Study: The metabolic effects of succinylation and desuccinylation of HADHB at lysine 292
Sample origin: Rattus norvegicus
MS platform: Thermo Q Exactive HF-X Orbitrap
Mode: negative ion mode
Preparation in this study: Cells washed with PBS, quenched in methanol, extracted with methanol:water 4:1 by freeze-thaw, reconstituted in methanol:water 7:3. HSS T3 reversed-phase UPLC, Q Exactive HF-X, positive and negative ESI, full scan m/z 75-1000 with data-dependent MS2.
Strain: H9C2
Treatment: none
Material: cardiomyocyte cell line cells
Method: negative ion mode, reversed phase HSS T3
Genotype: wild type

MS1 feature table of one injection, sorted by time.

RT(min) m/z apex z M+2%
5.53 249.113 4.5e6 1 -
5.53 155.107 2.6e6 - -
5.53 345.047 2.1e6 - -
5.53 211.096 9.5e5 - -
5.53 687.538 8.1e5 - -
5.53 489.213 5.8e5 - -
5.53 113.988 4.5e5 - -
5.54 256.191 3.3e6 - -
5.54 346.054 1.0e6 - -
5.54 588.188 7.5e5 - -
5.54 794.548 5.7e5 - -
5.54 157.013 4.7e5 - -
5.54 212.910 4.7e5 - -
5.54 195.065 4.6e5 - -
5.54 347.099 4.5e5 - -
5.54 155.034 4.1e5 - -
5.55 291.125 5.9e6 1 -
5.55 125.023 2.2e6 - -
5.55 301.164 1.7e6 - -
5.55 199.112 1.1e6 - -
5.55 343.114 9.2e5 - -
5.55 336.127 5.9e5 - -
5.55 299.186 5.5e5 - -
5.55 255.123 4.7e5 - -
5.56 297.089 2.1e6 - -
5.56 325.166 1.9e6 - -
5.56 236.970 1.8e6 - -
5.56 191.107 1.5e6 - -
5.56 308.198 1.0e6 - -
5.56 219.104 5.4e5 - -
5.56 194.988 4.8e5 - -
5.56 144.045 4.2e5 - -
5.56 300.026 4.1e5 - -
5.58 327.216 4.3e6 1 -
5.58 207.065 9.2e5 - -
5.58 323.148 5.2e5 - -
5.58 100.003 4.0e5 - -
5.59 179.070 2.4e6 - -
5.59 265.106 1.1e6 - -
5.59 206.117 9.3e5 - -
